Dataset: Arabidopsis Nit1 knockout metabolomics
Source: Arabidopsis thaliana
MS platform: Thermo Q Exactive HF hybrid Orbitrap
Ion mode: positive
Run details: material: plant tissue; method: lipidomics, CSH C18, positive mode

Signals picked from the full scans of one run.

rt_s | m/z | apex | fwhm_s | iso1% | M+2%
404 | 816.6491 | 9.4e5 | 3 | - | -
404 | 708.6513 | 8.9e5 | 3 | 48 | -
404 | 165.1277 | 5.5e5 | 3 | - | -
404 | 492.4418 | 4.5e5 | 3 | - | -
404 | 575.5161 | 4.5e5 | 3 | - | -
404 | 882.6447 | 3.8e5 | 5 | - | -
404 | 149.0600 | 3.5e5 | 3 | - | -
404 | 211.1684 | 3.0e5 | 4 | - | -
406 | 907.5957 | 2.4e6 | 4 | 63 | 22
406 | 586.5414 | 1.7e6 | 4 | 40 | 9
406 | 200.0740 | 8.0e5 | 61 | - | -
406 | 410.7786 | 6.1e5 | 5 | 47 | -
407 | 591.4968 | 2.9e6 | 3 | 32 | -
407 | 891.5406 | 2.4e6 | 4 | 66 | -
407 | 551.5039 | 1.2e6 | 3 | 37 | -
407 | 276.1993 | 3.7e5 | 60 | - | -
407 | 820.5492 | 3.6e5 | 2 | - | -
407 | 380.2800 | 3.2e5 | 39 | - | -
407 | 135.0840 | 3.1e5 | 21 | - | -
407 | 214.1090 | 3.1e5 | 6 | - | -
408 | 934.6572 | 4.7e5 | 4 | - | -
408 | 436.3427 | 4.4e5 | 28 | - | -
408 | 325.2210 | 3.1e5 | 19 | - | -
408 | 751.6381 | 2.9e5 | 4 | 24 | -
409 | 491.4467 | 2.0e6 | 3 | 32 | 8
409 | 924.6290 | 5.5e5 | 4 | 59 | 39
409 | 959.6629 | 3.8e5 | 4 | 80 | -
409 | 371.2410 | 3.3e5 | 18 | - | -
409 | 456.4212 | 3.1e5 | 2 | - | -
409 | 513.4287 | 3.0e5 | 3 | 27 | -
409 | 121.0286 | 2.9e5 | 26 | - | -
409 | 555.4479 | 5.9e5 | 6 | - | -
409 | 579.5833 | 5.0e5 | 4 | 37 | -
409 | 393.2912 | 3.7e5 | 5 | - | -
410 | 214.0338 | 3.5e5 | 13 | - | -
411 | 693.5654 | 2.4e6 | 5 | 46 | 10
411 | 552.4334 | 1.3e6 | 6 | - | -
411 | 758.2229 | 8.5e5 | 3 | 70 | 50
411 | 633.4868 | 7.2e5 | 4 | 42 | -
411 | 577.5198 | 6.9e5 | 4 | 49 | -
411 | 869.6818 | 6.8e5 | 10 | - | -
411 | 313.2743 | 5.8e5 | 5 | - | -
411 | 784.6612 | 5.7e5 | 4 | - | -
411 | 640.5855 | 5.6e5 | 6 | 51 | -
411 | 339.2901 | 5.4e5 | 6 | - | -
411 | 749.6238 | 3.9e5 | 4 | - | -
412 | 324.2174 | 1.6e6 | 31 | - | -
412 | 156.1134 | 1.1e6 | 61 | - | -
412 | 789.6170 | 6.9e5 | 3 | 63 | -
412 | 999.7192 | 3.4e5 | 4 | 47 | -
413 | 872.6373 | 2.9e6 | 4 | 57 | 15
413 | 842.6651 | 1.8e6 | 3 | 48 | -
413 | 366.2644 | 1.7e6 | 60 | - | -
413 | 411.7863 | 1.5e6 | 7 | 17 | -
413 | 424.7942 | 1.4e6 | 5 | 21 | -
413 | 894.6193 | 1.2e6 | 4 | 58 | 20
413 | 478.3900 | 9.9e5 | 8 | 32 | -
413 | 209.0812 | 9.4e5 | 2 | - | -
413 | 550.6299 | 8.5e5 | 4 | 38 | -
413 | 350.2547 | 8.5e5 | 62 | - | -
413 | 191.0707 | 6.7e5 | 3 | - | -
413 | 191.1069 | 5.5e5 | 3 | - | -
413 | 916.6024 | 5.3e5 | 5 | 59 | 16
413 | 976.7380 | 5.0e5 | 2 | 76 | -
413 | 317.1153 | 4.5e5 | 28 | - | -
413 | 308.2078 | 4.5e5 | 62 | - | -
413 | 129.1024 | 4.5e5 | 40 | - | -
413 | 785.6644 | 4.1e5 | 3 | - | -
413 | 1002.7548 | 3.8e5 | 3 | 64 | -
413 | 1023.7072 | 3.6e5 | 2 | - | -
413 | 167.0342 | 3.3e5 | 4 | - | -
413 | 998.7195 | 3.2e5 | 3 | - | -
413 | 1024.7300 | 3.2e5 | 3 | 83 | -
413 | 664.6251 | 2.1e6 | 3 | 41 | 13
413 | 686.6073 | 1.8e6 | 3 | 38 | 43
413 | 660.5913 | 8.8e5 | 4 | - | -
413 | 822.5659 | 7.2e5 | 4 | 54 | 18
413 | 848.5818 | 6.7e5 | 5 | - | -
413 | 895.5605 | 3.3e5 | 11 | - | -
414 | 638.6088 | 1.1e6 | 4 | 43 | 10
414 | 645.5348 | 3.0e5 | 4 | - | -
414 | 661.5950 | 3.9e5 | 4 | - | -
414 | 849.5867 | 3.7e5 | 5 | - | -
415 | 425.2961 | 6.9e5 | 5 | - | -
415 | 414.2702 | 5.6e5 | 26 | - | -
415 | 857.6281 | 1.6e6 | 4 | 68 | 16
415 | 852.6737 | 1.2e6 | 5 | 56 | 15
416 | 247.1669 | 6.1e5 | 60 | - | -
416 | 682.6360 | 6.0e5 | 3 | 38 | -
416 | 704.6173 | 5.9e5 | 3 | 39 | -
417 | 828.6942 | 7.1e5 | 4 | 56 | -
417 | 226.9516 | 4.9e5 | 13 | - | -
417 | 850.6759 | 8.5e5 | 4 | 56 | -
417 | 805.6111 | 3.3e5 | 3 | 53 | -
417 | 869.5592 | 2.7e6 | 7 | - | -
417 | 216.9231 | 4.2e5 | 10 | - | -
417 | 891.5405 | 4.1e5 | 4 | 82 | -
418 | 887.5697 | 1.0e6 | 4 | 59 | 24
418 | 901.5489 | 1.0e6 | 4 | 68 | 28
418 | 923.5305 | 3.3e5 | 4 | 61 | 40
418 | 412.2880 | 7.7e5 | 4 | - | -
418 | 279.1775 | 3.1e5 | 11 | - | -
419 | 214.1480 | 3.5e5 | 24 | - | -
420 | 659.5023 | 7.2e5 | 3 | 37 | -
420 | 669.5436 | 5.3e5 | 4 | 42 | -
420 | 603.5356 | 3.2e5 | 3 | 36 | -
420 | 341.3059 | 3.1e5 | 3 | - | -
420 | 666.6038 | 2.9e5 | 4 | 43 | -
420 | 337.2745 | 2.9e5 | 4 | - | -
420 | 648.5364 | 4.3e5 | 4 | 49 | -
421 | 664.5882 | 4.4e5 | 4 | 45 | -
423 | 848.6159 | 3.2e6 | 4 | 50 | 12
423 | 494.5304 | 1.0e6 | 3 | 39 | -
423 | 906.7020 | 9.4e5 | 3 | 54 | 12
423 | 870.5998 | 9.3e5 | 4 | - | -
423 | 884.7199 | 5.1e5 | 3 | 53 | -
423 | 1007.7176 | 3.8e5 | 2 | 49 | -
423 | 693.5649 | 3.4e5 | 4 | 43 | -
423 | 236.1679 | 2.0e6 | 14 | 12 | -
423 | 844.5819 | 1.2e6 | 5 | - | -
423 | 868.6809 | 1.1e6 | 4 | 58 | -
423 | 806.5348 | 1.0e6 | 4 | 48 | 24
423 | 279.1528 | 7.4e5 | 7 | - | -
423 | 887.5697 | 7.1e5 | 3 | 61 | 27
423 | 769.4880 | 6.7e5 | 6 | - | -
423 | 1057.7333 | 4.4e5 | 3 | 72 | -
423 | 410.7788 | 4.1e5 | 2 | 64 | -
423 | 279.1415 | 3.5e5 | 52 | - | -
424 | 233.1125 | 6.5e5 | 9 | - | -
424 | 194.1216 | 4.1e5 | 8 | - | -
424 | 142.0041 | 3.4e5 | 5 | - | -
425 | 880.6862 | 2.1e6 | 4 | 53 | 18
425 | 131.1626 | 1.9e6 | 11 | - | -
425 | 858.7045 | 1.1e6 | 4 | 45 | 17
425 | 845.5854 | 4.8e5 | 5 | 35 | -
425 | 279.1456 | 3.4e5 | 22 | - | -
425 | 195.1577 | 3.2e5 | 60 | - | -
425 | 426.3037 | 4.4e5 | 6 | 40 | -
426 | 1024.7595 | 1.0e6 | 3 | 64 | 27
426 | 1029.7143 | 5.9e5 | 3 | 64 | 38
426 | 144.1750 | 4.9e5 | 46 | - | -
426 | 575.5047 | 4.2e5 | 3 | 33 | -
427 | 784.6612 | 3.1e6 | 3 | 56 | 14
427 | 789.6163 | 1.8e6 | 4 | 60 | 15
427 | 798.6408 | 9.0e5 | 6 | 56 | -
427 | 749.6226 | 8.8e5 | 4 | 43 | 8
427 | 746.6102 | 7.9e5 | 4 | - | -
427 | 803.5974 | 4.9e5 | 6 | 77 | 46
427 | 130.1614 | 3.6e5 | 14 | - | -
427 | 751.5645 | 3.1e5 | 5 | 44 | -
427 | 411.7863 | 6.2e5 | 4 | 62 | -
427 | 323.1971 | 3.3e5 | 33 | - | -
428 | 214.0310 | 3.5e5 | 2 | - | -
428 | 163.1331 | 1.8e6 | 43 | - | -
428 | 236.0739 | 1.1e6 | 61 | - | -
429 | 413.2668 | 2.1e6 | 28 | - | -
429 | 615.5806 | 9.8e5 | 3 | 42 | -
429 | 680.7037 | 5.9e5 | 3 | 60 | -
429 | 216.9231 | 4.1e5 | 7 | - | -
429 | 805.6844 | 2.9e5 | 3 | 60 | -
430 | 226.9515 | 5.4e5 | 8 | - | -
431 | 845.6276 | 2.4e6 | 3 | 60 | 19
431 | 470.4363 | 8.2e5 | 4 | 35 | -
432 | 214.1090 | 3.2e5 | 6 | - | -
432 | 383.3678 | 3.2e5 | 4 | - | -
433 | 787.6009 | 3.1e6 | 3 | 59 | -
433 | 840.6726 | 3.0e6 | 4 | 48 | 18
433 | 666.6396 | 1.2e6 | 4 | 52 | -
433 | 704.6168 | 8.8e5 | 3 | 47 | -
433 | 448.8409 | 7.6e5 | 3 | 56 | -
433 | 258.0980 | 7.1e5 | 62 | - | -
433 | 426.3036 | 5.9e5 | 4 | - | -
433 | 410.7784 | 5.3e5 | 2 | - | -
433 | 896.6737 | 4.0e5 | 3 | - | -
433 | 951.5148 | 3.0e5 | 2 | - | -
433 | 678.6407 | 3.0e5 | 3 | - | -
433 | 214.1488 | 2.9e5 | 4 | - | -
433 | 748.6122 | 2.1e6 | 3 | - | -
433 | 852.6501 | 8.2e5 | 3 | 63 | -
433 | 708.6507 | 8.1e5 | 3 | 37 | -
433 | 640.6244 | 4.9e5 | 2 | - | -
433 | 214.0340 | 3.0e5 | 6 | - | -
434 | 765.6171 | 7.6e5 | 3 | - | -
434 | 766.6203 | 6.2e5 | 2 | - | -
434 | 594.2803 | 3.8e5 | 6 | - | -
435 | 909.5283 | 7.4e5 | 7 | - | -
435 | 848.6135 | 4.4e5 | 6 | - | -
435 | 878.6946 | 1.6e6 | 3 | - | -
435 | 870.5654 | 1.6e6 | 5 | - | -
435 | 856.5497 | 1.3e6 | 5 | 71 | -
435 | 865.5319 | 1.1e6 | 5 | - | -
435 | 840.9928 | 9.8e5 | 5 | - | -
435 | 850.5979 | 9.1e5 | 6 | - | -
435 | 593.2770 | 9.1e5 | 5 | - | -
435 | 812.5601 | 8.5e5 | 5 | 73 | -
435 | 808.5489 | 8.2e5 | 4 | - | -
435 | 903.8549 | 8.0e5 | 5 | - | -
435 | 841.9398 | 4.7e5 | 3 | - | -
435 | 218.6423 | 3.9e5 | 5 | - | -
437 | 872.7060 | 1.3e6 | 4 | - | -
